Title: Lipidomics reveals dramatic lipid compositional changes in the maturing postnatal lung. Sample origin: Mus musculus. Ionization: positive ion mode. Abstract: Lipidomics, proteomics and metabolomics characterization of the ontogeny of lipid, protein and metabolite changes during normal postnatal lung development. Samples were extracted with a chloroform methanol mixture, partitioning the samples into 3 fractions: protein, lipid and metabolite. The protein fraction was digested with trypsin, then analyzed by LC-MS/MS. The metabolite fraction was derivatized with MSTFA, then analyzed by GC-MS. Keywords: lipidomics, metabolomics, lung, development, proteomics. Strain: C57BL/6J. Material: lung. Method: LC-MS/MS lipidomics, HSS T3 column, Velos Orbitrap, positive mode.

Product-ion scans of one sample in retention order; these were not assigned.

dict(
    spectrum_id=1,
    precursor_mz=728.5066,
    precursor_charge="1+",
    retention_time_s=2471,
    moz=[124.9987,184.0718,185.0756,186.0760],
    i=[7,100,22,21]
)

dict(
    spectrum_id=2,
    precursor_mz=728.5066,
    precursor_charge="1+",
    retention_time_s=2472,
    moz=[183.9877,184.9903,186.0128,194.9994,313.2646,337.2113,393.3541,546.5098,557.5170,588.7104,631.5920,670.4895,671.4436,711.5032],
    i=[88,27,18,5,10,100,7,6,5,4,6,39,6,58]
)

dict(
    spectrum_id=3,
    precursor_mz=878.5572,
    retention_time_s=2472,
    moz=[105.0830,149.0886,184.0718,207.9966,241.2136,309.7413,351.8445,631.9474,693.4791,791.4517],
    i=[4,5,100,12,5,5,5,5,6,27]
)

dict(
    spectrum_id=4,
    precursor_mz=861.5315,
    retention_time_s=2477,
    moz=[314.2882,345.2150,505.3381,599.4907,600.5202,601.5244,675.6163,676.5637,843.5446],
    i=[5,4,10,22,27,100,9,53,13]
)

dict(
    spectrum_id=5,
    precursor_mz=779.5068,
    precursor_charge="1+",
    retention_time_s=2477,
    moz=[295.1879,313.2307,361.2158,369.2450,387.2388,761.5173],
    i=[9,25,4,5,100,43]
)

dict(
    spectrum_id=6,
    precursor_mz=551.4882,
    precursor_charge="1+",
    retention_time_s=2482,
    moz=[123.1510,124.1382,135.0633,137.0598,211.1830,212.1327,220.2367,237.1828,238.1911,239.1896,240.2136,241.2250,265.1757,266.2690,294.2914,476.5594,477.5024,533.3971],
    i=[26,14,14,18,14,14,15,69,95,100,48,17,18,26,18,19,22,15]
)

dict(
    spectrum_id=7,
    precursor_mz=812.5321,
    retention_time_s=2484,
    moz=[183.9892,184.9733,449.3659,625.5279,626.5600,627.5545,671.5920,794.6771],
    i=[41,6,10,9,8,100,35,14]
)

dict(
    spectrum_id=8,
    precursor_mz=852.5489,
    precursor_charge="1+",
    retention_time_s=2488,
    moz=[184.1110,525.3446,549.5444,551.5602,596.4348,623.7595,667.5463,711.6652,765.4777,766.3756,778.7759,790.6931,792.5319,794.7288,807.6427,820.6345,834.6365,835.5505],
    i=[97,6,8,10,11,7,80,8,71,13,6,6,7,13,9,10,100,14]
)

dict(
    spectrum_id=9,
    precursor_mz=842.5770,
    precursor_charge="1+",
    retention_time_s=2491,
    moz=[184.0683,313.2256,339.2156,361.3320,387.1963,623.5111,624.5178,625.5103,657.5889,761.5881,779.5128,797.5571,824.6300],
    i=[7,7,7,6,44,10,26,100,6,11,9,8,7]
)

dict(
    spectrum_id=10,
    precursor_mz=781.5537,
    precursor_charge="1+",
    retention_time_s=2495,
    moz=[183.9993,184.9800,314.1378,388.0917,389.3071,469.1615,550.5115,551.4841,609.5614,623.5889,624.5590,640.5217,669.4077,707.3772,722.4529,723.5623,763.4645,764.3604],
    i=[100,27,11,10,11,8,34,16,14,15,56,61,9,26,10,12,81,17]
)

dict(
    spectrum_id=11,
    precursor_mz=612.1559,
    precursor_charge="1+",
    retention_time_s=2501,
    moz=[201.1387,281.0116,297.0813,298.8617,313.2129,314.2343,325.1553,326.2238,327.2038,355.0519,356.0688,357.0386,373.1150,505.0995,549.5275,579.2063,593.5114,594.9135],
    i=[7,19,22,6,100,32,19,6,5,37,16,59,6,7,5,8,6,86]
)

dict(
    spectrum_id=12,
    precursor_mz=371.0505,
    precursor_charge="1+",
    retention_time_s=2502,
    moz=[129.0166,146.9502,194.9872,241.2381,259.0674,294.9975,311.1632,328.9531,353.0892,355.0457],
    i=[6,7,30,5,17,19,11,100,34,20]
)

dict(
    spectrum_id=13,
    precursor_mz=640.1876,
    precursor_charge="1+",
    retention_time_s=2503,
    moz=[281.0348,297.0295,298.3270,299.0323,311.3206,313.2432,355.1189,371.1011,373.0336,559.4460,577.4280,580.4067,594.9222,595.5847,597.5901,621.5821,622.4626,623.3810],
    i=[100,95,10,28,11,14,44,20,23,9,34,12,74,18,9,15,55,11]
)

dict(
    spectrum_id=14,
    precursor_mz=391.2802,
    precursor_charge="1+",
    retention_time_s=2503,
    moz=[113.0635,148.9861,167.0667,261.2203,279.1730,373.2019,374.3151],
    i=[42,100,19,19,98,6,4]
)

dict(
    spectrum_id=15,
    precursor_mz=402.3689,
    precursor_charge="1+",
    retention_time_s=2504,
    moz=[311.2593,357.0061,366.3448,367.4278,384.3377,385.2862,386.0185],
    i=[5,12,5,9,19,100,4]
)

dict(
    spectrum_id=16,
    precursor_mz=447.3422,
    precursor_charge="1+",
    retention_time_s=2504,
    moz=[136.9986,149.0222,155.0092,211.0344,311.2558,429.3889],
    i=[10,14,14,4,8,100]
)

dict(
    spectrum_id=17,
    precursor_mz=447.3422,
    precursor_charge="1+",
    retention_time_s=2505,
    moz=[85.0820,99.0481,141.0965,166.9961,289.0745,307.1205,311.2372,429.3737,431.0403],
    i=[9,7,36,5,44,41,15,100,13]
)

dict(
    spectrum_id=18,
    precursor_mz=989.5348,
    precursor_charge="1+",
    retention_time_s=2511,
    moz=[363.2555,367.0926,416.3546,491.4136,546.4512,565.2433,623.5730,633.7954,733.2482,741.3960,817.6146,835.1443,849.7004,912.5698,926.0865,944.4333,953.7667,971.6250],
    i=[8,8,13,9,8,8,100,8,13,11,41,10,10,9,15,17,22,17]
)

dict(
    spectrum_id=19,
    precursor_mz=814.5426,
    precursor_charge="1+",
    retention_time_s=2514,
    moz=[183.9787,185.0581,466.0631,597.5713,623.7322,624.6742,625.4968,628.5760,629.5828,779.6060,795.8213,796.6743,797.6462],
    i=[100,11,4,14,7,12,43,5,46,4,7,44,31]
)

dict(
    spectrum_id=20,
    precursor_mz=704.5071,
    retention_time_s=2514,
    moz=[184.0717,185.0753,186.0761],
    i=[100,23,10]
)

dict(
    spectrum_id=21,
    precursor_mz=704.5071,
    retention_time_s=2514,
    moz=[183.9808,184.9663,185.9772],
    i=[100,25,10]
)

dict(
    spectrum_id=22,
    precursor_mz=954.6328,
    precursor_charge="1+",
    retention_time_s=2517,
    moz=[251.1369,330.9427,526.4954,623.5674,649.6144,935.5425,936.7010],
    i=[6,7,4,70,72,10,100]
)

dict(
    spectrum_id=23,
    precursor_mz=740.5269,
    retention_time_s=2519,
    moz=[184.0151,523.4360,599.4380,681.3926,722.6914],
    i=[24,100,23,6,10]
)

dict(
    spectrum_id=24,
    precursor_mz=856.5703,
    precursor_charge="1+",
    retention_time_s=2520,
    moz=[183.9634,621.6450,623.4833,624.4163,625.6648,639.5350,671.4896,672.1888,758.5870,769.4347,793.4698,838.5605],
    i=[13,5,23,5,14,26,100,4,8,5,6,26]
)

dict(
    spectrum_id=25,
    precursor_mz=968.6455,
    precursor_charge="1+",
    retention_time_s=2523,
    moz=[319.2644,341.1837,351.1873,517.2540,537.4882,584.5885,654.7161,689.2164,704.5363,708.5496,761.3285,795.3452,889.7385,908.4689,910.6400,932.3361,935.6508,950.6392],
    i=[10,14,9,7,8,14,8,8,11,24,15,8,8,10,14,8,9,100]
)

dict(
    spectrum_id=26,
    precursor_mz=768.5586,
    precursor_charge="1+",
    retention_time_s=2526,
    moz=[549.5129,550.5067,551.4570,552.0713],
    i=[17,31,100,5]
)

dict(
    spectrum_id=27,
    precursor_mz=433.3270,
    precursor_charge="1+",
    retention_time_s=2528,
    moz=[85.1221,99.1341,127.0820,141.0765,148.9625,275.0450,289.1013,293.1302,307.1588,320.9197,322.9918],
    i=[29,13,49,56,13,100,93,15,14,6,5]
)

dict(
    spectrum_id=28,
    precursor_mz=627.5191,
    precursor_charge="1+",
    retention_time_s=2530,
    moz=[130.9734,143.0200,145.0651,157.0356,184.9857,199.0376,214.0514,239.2074,240.1758,313.1866,314.1718,315.2638,339.2524,340.2588,341.2430,369.2822,370.3270,371.2377],
    i=[20,21,18,20,20,19,22,22,26,43,37,26,47,100,93,24,34,23]
)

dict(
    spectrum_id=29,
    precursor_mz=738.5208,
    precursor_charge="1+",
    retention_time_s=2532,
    moz=[184.1211,185.1597,251.0923,315.2593,391.1722,394.3393,474.2139,529.4724,531.8650,549.6949,564.6016,569.4954,597.6201,662.5244,680.6222,693.5068,720.6272,721.4323],
    i=[100,15,14,25,19,22,35,15,19,15,31,18,30,39,14,29,47,30]
)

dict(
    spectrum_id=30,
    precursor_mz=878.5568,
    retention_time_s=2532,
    moz=[184.0385,286.9461,576.7134,596.6354,600.4637,605.7902,618.4153,623.3856,624.5089,637.4972,660.6729,672.7671,691.7599,791.3625,802.4617,815.4944,820.7629,860.7289],
    i=[43,70,32,32,49,33,45,57,48,31,41,45,30,42,30,42,57,100]
)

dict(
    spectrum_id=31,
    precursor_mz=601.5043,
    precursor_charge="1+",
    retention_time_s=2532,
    moz=[269.2011,270.2020,313.2524,314.2549,315.2606],
    i=[4,8,51,100,67]
)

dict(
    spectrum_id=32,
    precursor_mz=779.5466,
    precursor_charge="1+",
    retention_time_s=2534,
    moz=[464.4970,468.3546,495.2936,519.3750,548.5734,549.5725,550.5448,583.1697,584.4143,609.4502,626.6248,638.0795,642.5119,681.4248,733.5023,738.3903,761.4684,762.6173],
    i=[15,15,15,31,20,45,36,14,12,13,15,19,15,31,27,24,100,37]
)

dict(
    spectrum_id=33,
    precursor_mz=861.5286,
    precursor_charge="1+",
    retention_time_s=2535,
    moz=[599.4985,600.5023,601.5249,602.4960,676.6411,801.6221,843.5848],
    i=[19,37,100,5,79,5,6]
)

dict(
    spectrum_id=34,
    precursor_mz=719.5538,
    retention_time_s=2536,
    moz=[184.0719,185.0755,186.0762],
    i=[100,24,10]
)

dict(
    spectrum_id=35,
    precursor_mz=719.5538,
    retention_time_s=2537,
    moz=[184.0190,184.9594,185.9844,701.5577],
    i=[100,31,15,28]
)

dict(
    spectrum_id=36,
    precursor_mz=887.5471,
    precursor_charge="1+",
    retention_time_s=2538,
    moz=[369.2386,370.1652,623.5197,624.5183,625.5187,626.6071,627.5443,700.5743,702.5623,869.5631],
    i=[5,7,8,39,22,34,100,4,14,7]
)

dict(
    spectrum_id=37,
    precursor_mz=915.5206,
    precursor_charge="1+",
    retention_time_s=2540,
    moz=[194.9652,195.8750,549.6131,611.2495,627.5477,743.5499,855.4893,897.6465],
    i=[100,5,20,6,11,9,39,7]
)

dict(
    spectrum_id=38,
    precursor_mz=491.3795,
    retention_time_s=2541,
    moz=[428.4246,431.1881,433.3898,445.3533,446.4288,473.3788],
    i=[10,5,6,13,100,27]
)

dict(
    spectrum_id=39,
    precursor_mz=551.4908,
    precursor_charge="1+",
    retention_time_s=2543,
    moz=[121.1504,123.0152,135.1019,137.1602,138.1061,149.0733,219.1425,220.2110,221.2035,237.2061,238.1806,239.1765,240.1635,241.2322,294.2057,313.2292,314.3011,315.2346],
    i=[13,17,23,13,13,14,41,34,13,92,100,95,58,19,18,16,36,17]
)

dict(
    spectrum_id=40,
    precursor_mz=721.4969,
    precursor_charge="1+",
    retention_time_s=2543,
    moz=[184.0718,185.0751,186.0765,549.4631],
    i=[100,26,12,4]
)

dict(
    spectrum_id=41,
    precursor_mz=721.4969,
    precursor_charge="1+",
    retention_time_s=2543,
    moz=[183.9799,185.0073,186.0370,187.0840,393.2441,469.4809,549.5585,623.6119,661.4211,662.5833,703.6581],
    i=[100,20,17,8,5,5,8,12,4,5,22]
)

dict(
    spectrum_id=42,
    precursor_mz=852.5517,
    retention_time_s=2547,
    moz=[184.0816,496.3255,523.4315,548.4244,549.6558,598.3044,623.5887,624.6033,667.5966,680.6282,698.4254,765.4301,766.3503,772.7992,794.6151,807.6163,834.5636,835.4321],
    i=[64,6,7,5,9,4,55,29,23,14,6,12,5,4,21,8,100,11]
)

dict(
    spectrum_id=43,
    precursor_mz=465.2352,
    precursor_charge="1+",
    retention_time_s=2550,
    moz=[213.1678,227.1721,269.1704,283.2183,293.1864,311.2020,312.2468,384.1550,419.4485,420.3028,446.3316,447.3416,448.2654],
    i=[5,5,4,7,30,100,7,4,12,58,6,48,12]
)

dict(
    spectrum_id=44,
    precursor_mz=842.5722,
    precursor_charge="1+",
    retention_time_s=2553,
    moz=[623.5198,624.5669,625.5048],
    i=[14,26,100]
)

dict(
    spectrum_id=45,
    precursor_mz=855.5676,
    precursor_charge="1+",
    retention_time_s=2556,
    moz=[184.0526,311.2457,355.2505,386.3371,543.3809,577.3436,611.6577,623.6147,624.5847,625.6093,626.4993,638.4916,670.6564,674.5021,701.6282,714.5522,781.5195,837.6722],
    i=[41,12,10,24,12,11,16,41,100,14,10,11,10,11,13,19,27,60]
)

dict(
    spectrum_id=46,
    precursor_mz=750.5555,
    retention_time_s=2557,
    moz=[184.0062,478.3298,496.3215,732.5216],
    i=[33,36,100,10]
)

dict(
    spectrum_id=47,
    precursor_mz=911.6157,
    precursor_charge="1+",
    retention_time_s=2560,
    moz=[284.0126,313.2903,371.4507,599.4406,622.6033,623.4666,624.6046,640.8662,649.6058,650.5591,651.6490,652.7222,653.6899,726.6100,781.5923,893.6135,894.7181],
    i=[5,6,5,4,4,17,27,4,6,7,100,7,4,54,4,20,5]
)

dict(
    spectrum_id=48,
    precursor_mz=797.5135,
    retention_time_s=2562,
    moz=[184.0000,185.0310,313.2544,314.2205,368.2543,369.3116,550.5760,612.5334,623.5249,624.5056,625.4951,643.5427,779.4907],
    i=[20,4,8,5,8,5,12,5,16,21,100,6,8]
)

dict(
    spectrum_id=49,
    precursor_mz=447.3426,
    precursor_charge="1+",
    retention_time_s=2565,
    moz=[83.1103,85.0792,99.0847,141.0216,148.9847,166.9501,289.0606,307.1203,429.3701],
    i=[6,25,11,62,6,8,52,100,15]
)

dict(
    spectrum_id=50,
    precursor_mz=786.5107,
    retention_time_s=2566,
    moz=[184.0107,599.5237,600.5023,601.4969,645.5504],
    i=[15,12,17,100,4]
)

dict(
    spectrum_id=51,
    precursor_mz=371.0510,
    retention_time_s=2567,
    moz=[129.0371,146.9541,194.9644,241.2541,259.1320,294.9742,311.1427,313.0229,329.0240,353.1094,354.0968,355.0907],
    i=[9,7,27,9,23,22,13,6,100,31,4,58]
)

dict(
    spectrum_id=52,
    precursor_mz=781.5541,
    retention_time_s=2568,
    moz=[184.0258,185.0198,363.3307,550.5631,624.5215,640.6157,707.5292,722.6461,763.6357],
    i=[100,12,5,5,16,10,10,4,25]
)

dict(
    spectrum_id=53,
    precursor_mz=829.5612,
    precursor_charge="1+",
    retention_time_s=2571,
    moz=[184.0164,185.1789,186.1559,231.0784,242.1588,363.2890,599.5610,644.6910,645.5519,688.6974,702.6556,742.4919,769.4686,770.6517,771.6444,811.0778,811.7253],
    i=[100,12,5,10,5,5,9,20,4,14,7,33,7,5,11,7,50]
)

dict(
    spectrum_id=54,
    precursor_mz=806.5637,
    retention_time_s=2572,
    moz=[183.9641,207.9358,599.5480,621.4907,622.5702,649.5488,665.5104,708.5876,719.3516,788.6572],
    i=[100,13,10,54,8,14,5,5,23,29]
)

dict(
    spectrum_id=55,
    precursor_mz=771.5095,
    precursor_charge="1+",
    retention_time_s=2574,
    moz=[184.0718,185.0755,269.2245,287.2336,313.2703,343.2605,599.4974],
    i=[100,11,7,7,18,5,5]
)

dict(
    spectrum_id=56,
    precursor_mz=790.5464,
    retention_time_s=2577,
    moz=[183.9474,573.5383,575.4890,605.5417,649.5479,772.5905],
    i=[26,5,15,100,16,9]
)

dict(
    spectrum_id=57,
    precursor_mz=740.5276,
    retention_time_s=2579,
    moz=[184.0717,557.4691,681.4606],
    i=[100,13,15]
)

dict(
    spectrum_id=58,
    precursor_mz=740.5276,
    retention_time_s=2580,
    moz=[184.0687,523.5158,557.5446,599.6057,680.6134,681.4694,682.4778,722.6411],
    i=[52,26,5,17,14,100,5,7]
)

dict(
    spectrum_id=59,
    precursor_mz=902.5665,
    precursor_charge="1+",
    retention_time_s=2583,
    moz=[474.2950,599.5613,602.6311,623.7113,625.5865,641.7127,642.6556,711.3977,770.6437,803.8098,810.5000,813.5647,814.3275,821.4705,844.6543,866.6578,884.7894,885.7504],
    i=[14,20,10,46,74,60,18,23,39,25,23,43,37,38,20,31,84,100]
)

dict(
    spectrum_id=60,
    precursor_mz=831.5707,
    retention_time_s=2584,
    moz=[184.1377,231.9964,447.3367,593.2405,599.5419,600.5989,601.6461,624.7034,646.4951,659.5085,674.6025,690.5503,733.5029,744.4874,757.5601,772.5646,775.3395,813.5901],
    i=[39,12,37,11,22,36,39,23,32,13,39,14,10,32,30,12,10,100]
)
